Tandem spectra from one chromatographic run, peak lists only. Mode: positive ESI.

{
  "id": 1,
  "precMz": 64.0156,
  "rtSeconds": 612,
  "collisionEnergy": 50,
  "mz": [40.4273, 41.5364, 41.6457, 42.5979, 43.4541, 43.5650, 44.1768, 45.9139, 46.2606, 46.8821, 47.4534, 48.6848, 49.9346, 50.9187, 51.6619, 56.9574, 57.3855],
  "height": [852, 999, 913, 811, 820, 993, 806, 796, 787, 882, 922, 775, 841, 803, 838, 775, 934]
}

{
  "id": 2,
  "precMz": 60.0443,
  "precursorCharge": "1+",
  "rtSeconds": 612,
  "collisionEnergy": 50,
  "mz": [41.4157, 42.0337, 43.0178, 60.0443],
  "height": [10, 28, 353, 999]
}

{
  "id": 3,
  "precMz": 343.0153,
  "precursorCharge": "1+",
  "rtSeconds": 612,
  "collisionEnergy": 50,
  "mz": [146.1779, 160.0921, 228.9738, 319.8404],
  "height": [917, 934, 999, 816]
}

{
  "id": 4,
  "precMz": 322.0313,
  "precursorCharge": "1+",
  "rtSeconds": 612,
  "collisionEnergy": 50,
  "mz": [59.4899, 63.8335, 74.5067, 145.9893, 161.9842, 176.6486, 224.9495],
  "height": [545, 524, 437, 999, 975, 537, 511]
}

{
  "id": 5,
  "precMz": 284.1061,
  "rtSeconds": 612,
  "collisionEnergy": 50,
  "mz": [50.0439, 57.9986, 86.0967, 232.0635, 284.1061],
  "height": [549, 519, 857, 646, 999]
}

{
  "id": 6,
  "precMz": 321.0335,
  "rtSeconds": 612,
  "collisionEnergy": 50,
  "mz": [55.9062, 95.9226, 144.9907, 163.0008, 316.9950],
  "height": [328, 433, 999, 458, 402]
}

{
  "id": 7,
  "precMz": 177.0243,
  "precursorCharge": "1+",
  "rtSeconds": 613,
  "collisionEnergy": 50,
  "mz": [64.9975, 159.0141, 159.9984, 177.0242],
  "height": [95, 173, 470, 999]
}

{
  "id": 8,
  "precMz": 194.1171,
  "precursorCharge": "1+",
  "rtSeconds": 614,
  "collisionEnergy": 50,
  "mz": [58.0651, 107.0492, 135.0439, 194.1177],
  "height": [203, 127, 999, 681]
}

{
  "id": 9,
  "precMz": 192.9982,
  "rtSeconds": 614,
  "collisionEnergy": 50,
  "mz": [44.2018, 54.1713, 56.4610, 62.7628, 63.8554, 75.3664, 81.6425, 137.8699],
  "height": [893, 999, 877, 942, 918, 901, 940, 899]
}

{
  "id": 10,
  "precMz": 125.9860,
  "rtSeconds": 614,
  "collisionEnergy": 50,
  "mz": [44.6498, 70.3454, 84.9602, 108.0445, 119.2546],
  "height": [560, 608, 557, 999, 481]
}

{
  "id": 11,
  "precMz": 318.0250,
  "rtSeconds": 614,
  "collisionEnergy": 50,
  "mz": [199.0016, 228.0306, 239.2801],
  "height": [549, 999, 436]
}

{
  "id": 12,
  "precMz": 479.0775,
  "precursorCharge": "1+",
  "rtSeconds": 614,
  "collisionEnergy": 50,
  "mz": [177.0233, 253.2442, 281.0222, 325.0432],
  "height": [598, 571, 701, 999]
}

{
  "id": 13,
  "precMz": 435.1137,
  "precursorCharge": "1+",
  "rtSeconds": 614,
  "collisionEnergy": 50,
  "mz": [54.0200, 60.0561, 95.3489],
  "height": [967, 920, 999]
}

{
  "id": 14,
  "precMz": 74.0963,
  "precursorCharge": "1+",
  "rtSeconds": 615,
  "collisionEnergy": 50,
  "mz": [46.0651, 74.0964],
  "height": [103, 999]
}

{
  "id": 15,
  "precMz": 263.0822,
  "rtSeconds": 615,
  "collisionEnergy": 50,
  "mz": [129.2121, 263.0837],
  "height": [286, 999]
}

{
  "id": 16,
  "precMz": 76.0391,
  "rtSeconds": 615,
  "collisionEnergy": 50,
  "mz": [67.4312, 76.0392],
  "height": [735, 999]
}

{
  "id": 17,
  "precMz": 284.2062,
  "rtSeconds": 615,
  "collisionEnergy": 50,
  "mz": [86.0965, 101.0401, 125.0003, 241.9814, 251.9451],
  "height": [999, 352, 556, 308, 305]
}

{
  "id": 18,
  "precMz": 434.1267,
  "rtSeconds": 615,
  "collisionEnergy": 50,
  "mz": [84.9308, 104.1070, 109.0746, 113.8885, 209.7984, 221.0183],
  "height": [332, 520, 368, 377, 350, 999]
}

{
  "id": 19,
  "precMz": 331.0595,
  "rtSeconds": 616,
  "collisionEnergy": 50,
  "mz": [65.4139, 72.6984, 94.2599, 126.4353, 164.3495, 177.0240, 182.0507],
  "height": [138, 115, 133, 136, 150, 999, 118]
}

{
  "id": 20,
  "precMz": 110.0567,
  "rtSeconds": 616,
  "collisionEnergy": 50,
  "mz": [43.3794, 45.0376, 63.0481, 110.0597],
  "height": [122, 134, 999, 256]
}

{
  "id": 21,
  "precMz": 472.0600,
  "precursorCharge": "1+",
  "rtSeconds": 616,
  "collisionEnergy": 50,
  "mz": [89.7212, 106.2768, 115.9152, 164.3346, 357.7952],
  "height": [862, 851, 925, 805, 999]
}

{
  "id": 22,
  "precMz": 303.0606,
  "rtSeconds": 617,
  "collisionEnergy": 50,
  "mz": [64.0400, 75.0251, 109.9914, 128.0024, 145.0285, 189.0185, 212.0376],
  "height": [275, 212, 512, 411, 999, 629, 280]
}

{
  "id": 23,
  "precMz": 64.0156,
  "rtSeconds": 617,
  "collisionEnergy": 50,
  "mz": [42.8063, 45.2594, 46.0866, 54.9003],
  "height": [899, 995, 987, 999]
}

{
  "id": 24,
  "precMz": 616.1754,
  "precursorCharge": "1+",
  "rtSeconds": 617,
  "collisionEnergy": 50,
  "mz": [126.8679, 273.8780, 409.9855, 496.1388, 497.1404, 498.1515, 529.3074, 557.1625, 616.1747],
  "height": [64, 64, 72, 76, 456, 638, 68, 631, 999]
}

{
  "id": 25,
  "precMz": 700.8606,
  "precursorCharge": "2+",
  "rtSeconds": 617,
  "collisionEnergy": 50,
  "mz": [241.1199, 1102.0807, 1262.2073],
  "height": [804, 901, 999]
}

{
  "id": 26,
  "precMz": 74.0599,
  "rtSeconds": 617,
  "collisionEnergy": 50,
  "mz": [46.0651, 74.0599],
  "height": [999, 53]
}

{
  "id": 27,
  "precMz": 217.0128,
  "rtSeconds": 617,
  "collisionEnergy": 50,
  "mz": [190.4697, 190.7122],
  "height": [999, 889]
}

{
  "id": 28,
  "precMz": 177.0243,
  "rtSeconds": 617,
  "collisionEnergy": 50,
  "mz": [43.0083, 49.2599, 67.6338, 89.2358, 94.8455, 96.4705, 140.3847, 149.3324, 159.9985, 177.0252],
  "height": [145, 149, 149, 152, 136, 161, 185, 167, 592, 999]
}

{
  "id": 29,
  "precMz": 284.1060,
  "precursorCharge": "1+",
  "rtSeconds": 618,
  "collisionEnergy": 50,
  "mz": [54.9431, 86.0967, 95.0236, 134.9755, 151.0780, 151.0927, 257.8747, 284.1050],
  "height": [580, 999, 676, 634, 571, 613, 583, 688]
}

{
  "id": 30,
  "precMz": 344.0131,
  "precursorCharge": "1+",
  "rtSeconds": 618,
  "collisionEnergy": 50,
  "mz": [67.9039, 70.1255, 72.3964, 115.6840, 120.0809, 157.4770, 202.3181],
  "height": [993, 836, 999, 869, 934, 806, 938]
}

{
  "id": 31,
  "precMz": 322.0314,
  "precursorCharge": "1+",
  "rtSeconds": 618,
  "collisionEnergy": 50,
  "mz": [71.0032, 113.4267, 115.7930],
  "height": [999, 995, 954]
}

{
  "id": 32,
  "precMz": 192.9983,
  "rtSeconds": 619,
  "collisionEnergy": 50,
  "mz": [52.0052, 52.1931, 65.3930, 74.7065, 84.6604, 167.4019],
  "height": [667, 815, 641, 719, 999, 818]
}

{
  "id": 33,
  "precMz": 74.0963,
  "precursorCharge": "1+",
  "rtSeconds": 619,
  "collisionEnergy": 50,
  "mz": [46.0651, 74.0964],
  "height": [107, 999]
}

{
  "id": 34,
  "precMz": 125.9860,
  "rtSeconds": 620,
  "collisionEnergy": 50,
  "mz": [46.7375, 76.6651, 108.0446],
  "height": [502, 645, 999]
}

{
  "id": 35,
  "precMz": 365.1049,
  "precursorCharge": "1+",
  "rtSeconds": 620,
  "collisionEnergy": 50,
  "mz": [50.1736, 53.4925, 55.8106, 353.5291, 365.1060],
  "height": [369, 427, 348, 418, 999]
}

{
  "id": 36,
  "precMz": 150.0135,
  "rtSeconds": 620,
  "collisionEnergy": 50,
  "mz": [62.9818, 69.3635, 120.0030, 126.3172, 150.0142],
  "height": [999, 340, 685, 302, 728]
}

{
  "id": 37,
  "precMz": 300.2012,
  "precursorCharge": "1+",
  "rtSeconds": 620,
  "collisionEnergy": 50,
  "mz": [58.8925, 94.9285, 106.9280, 184.1851, 250.0531],
  "height": [996, 983, 894, 974, 999]
}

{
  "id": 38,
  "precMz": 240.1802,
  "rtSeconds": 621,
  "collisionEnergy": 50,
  "mz": [60.4099, 79.3724, 87.7343, 91.2439, 110.0151, 125.9030, 134.4958, 238.4512],
  "height": [910, 999, 834, 793, 904, 806, 769, 952]
}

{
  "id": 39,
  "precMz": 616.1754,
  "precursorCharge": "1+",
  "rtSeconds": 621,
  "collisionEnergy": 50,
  "mz": [92.9701, 95.9559, 179.0663, 340.9765, 390.7611, 483.1286, 497.1391, 498.1501, 544.9975, 557.1638, 616.1763],
  "height": [72, 74, 74, 71, 78, 136, 524, 730, 78, 782, 999]
}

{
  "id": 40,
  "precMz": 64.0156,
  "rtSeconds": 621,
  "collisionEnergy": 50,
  "mz": [41.4571, 41.8414, 42.9248, 43.0427, 43.1345, 45.6123, 46.4823, 46.8177, 47.3211, 48.2020, 48.4794, 49.7158, 51.0302, 51.8196, 53.6852, 54.9800, 55.3000, 57.7084, 59.1781],
  "height": [772, 914, 726, 887, 987, 772, 866, 761, 869, 788, 871, 757, 881, 999, 847, 808, 778, 990, 884]
}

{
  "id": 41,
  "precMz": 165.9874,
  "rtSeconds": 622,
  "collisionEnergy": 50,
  "mz": [47.8036, 64.2270, 95.2636, 120.0809],
  "height": [223, 253, 269, 999]
}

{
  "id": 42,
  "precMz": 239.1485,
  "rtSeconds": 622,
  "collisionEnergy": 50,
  "mz": [70.0653, 84.0811, 88.0759, 89.0599, 112.0995, 131.1179, 152.0372],
  "height": [691, 304, 717, 767, 294, 999, 459]
}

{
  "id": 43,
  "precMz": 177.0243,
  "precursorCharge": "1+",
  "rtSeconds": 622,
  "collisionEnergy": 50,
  "mz": [47.2722, 66.8738, 152.7197, 169.4801],
  "height": [957, 872, 849, 999]
}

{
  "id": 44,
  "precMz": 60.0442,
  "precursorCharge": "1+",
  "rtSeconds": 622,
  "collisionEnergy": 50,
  "mz": [40.4190, 42.0337, 43.0178, 52.9209, 60.0443],
  "height": [12, 25, 350, 9, 999]
}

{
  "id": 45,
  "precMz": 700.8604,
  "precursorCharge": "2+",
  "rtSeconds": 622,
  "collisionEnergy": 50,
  "mz": [180.8671, 190.4775, 247.6119, 271.5631, 303.9596, 319.4302, 394.1230, 505.0503],
  "height": [815, 802, 930, 823, 849, 999, 875, 819]
}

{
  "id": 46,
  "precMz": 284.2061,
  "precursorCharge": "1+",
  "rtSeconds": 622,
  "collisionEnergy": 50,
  "mz": [69.7504, 99.7527, 228.1342],
  "height": [845, 999, 991]
}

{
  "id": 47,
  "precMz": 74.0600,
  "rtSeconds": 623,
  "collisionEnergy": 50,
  "mz": [46.0650, 74.0601],
  "height": [999, 77]
}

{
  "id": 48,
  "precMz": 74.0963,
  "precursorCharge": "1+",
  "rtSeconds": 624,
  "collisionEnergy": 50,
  "mz": [46.0650, 74.0963],
  "height": [108, 999]
}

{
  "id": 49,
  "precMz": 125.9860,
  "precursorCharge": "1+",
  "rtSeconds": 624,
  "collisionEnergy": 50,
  "mz": [41.8859, 42.1336, 84.9597, 94.1763, 108.0446],
  "height": [517, 500, 755, 721, 999]
}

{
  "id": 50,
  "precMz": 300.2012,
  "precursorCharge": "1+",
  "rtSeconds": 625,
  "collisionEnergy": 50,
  "mz": [86.1670, 113.5270, 127.9361, 157.3652],
  "height": [999, 865, 870, 884]
}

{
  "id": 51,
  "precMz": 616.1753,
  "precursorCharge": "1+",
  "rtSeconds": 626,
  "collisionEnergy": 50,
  "mz": [94.9924, 112.9134, 151.1002, 288.2293, 477.0219, 483.1226, 497.1409, 498.1518, 557.1624, 616.1746],
  "height": [89, 78, 84, 84, 87, 201, 529, 891, 930, 999]
}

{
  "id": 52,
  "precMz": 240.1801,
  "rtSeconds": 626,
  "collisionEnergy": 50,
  "mz": [65.4137, 132.8259, 192.8804],
  "height": [999, 955, 921]
}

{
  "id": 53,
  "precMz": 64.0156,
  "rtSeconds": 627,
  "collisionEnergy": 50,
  "mz": [41.6448, 49.5266, 49.9913],
  "height": [851, 999, 938]
}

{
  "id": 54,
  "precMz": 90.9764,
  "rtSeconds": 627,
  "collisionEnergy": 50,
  "mz": [51.7777, 63.6179, 80.7810],
  "height": [999, 906, 990]
}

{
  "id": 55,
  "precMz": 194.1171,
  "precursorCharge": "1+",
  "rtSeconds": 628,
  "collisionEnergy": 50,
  "mz": [58.0651, 107.0492, 118.8560, 135.0441, 194.1168],
  "height": [375, 280, 108, 999, 607]
}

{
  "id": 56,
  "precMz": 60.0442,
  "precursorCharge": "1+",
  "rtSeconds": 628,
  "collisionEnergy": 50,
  "mz": [42.0338, 43.0178, 43.8245, 45.0000, 60.0443],
  "height": [16, 349, 11, 12, 999]
}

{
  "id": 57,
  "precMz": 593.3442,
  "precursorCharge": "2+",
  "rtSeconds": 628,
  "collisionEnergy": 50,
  "mz": [204.1067, 230.0236, 375.6131, 398.6020, 436.3108],
  "height": [999, 829, 785, 843, 857]
}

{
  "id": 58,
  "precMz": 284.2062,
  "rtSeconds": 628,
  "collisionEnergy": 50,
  "mz": [50.0814, 53.2697, 185.4769],
  "height": [832, 829, 999]
}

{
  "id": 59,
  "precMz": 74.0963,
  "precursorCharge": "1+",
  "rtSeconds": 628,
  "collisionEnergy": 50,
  "mz": [46.0650, 74.0963],
  "height": [99, 999]
}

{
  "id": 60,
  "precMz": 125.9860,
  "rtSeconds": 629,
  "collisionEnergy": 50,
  "mz": [55.6676, 60.5986, 73.3382, 80.8901, 81.3607, 108.0446],
  "height": [625, 459, 487, 621, 521, 999]
}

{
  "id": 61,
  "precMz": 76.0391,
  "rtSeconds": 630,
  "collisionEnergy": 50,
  "mz": [53.5486],
  "height": [999]
}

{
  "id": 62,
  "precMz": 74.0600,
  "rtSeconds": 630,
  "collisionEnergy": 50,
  "mz": [46.0650, 74.0603],
  "height": [999, 72]
}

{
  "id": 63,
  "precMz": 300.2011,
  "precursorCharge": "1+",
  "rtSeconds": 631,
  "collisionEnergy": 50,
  "mz": [100.7618, 193.2425, 217.6401, 284.4798],
  "height": [942, 999, 997, 988]
}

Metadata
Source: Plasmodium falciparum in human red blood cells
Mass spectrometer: Thermo Orbitrap Exploris 240
This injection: treatment: vehicle (DMSO); health: infected; material: red blood cells; time: 12 h; strain: PfD7-GFP; chromatography: HILIC; Atlantis Premier BEH Z-HILIC (100 x 2.1mm, 1.7um)
Project: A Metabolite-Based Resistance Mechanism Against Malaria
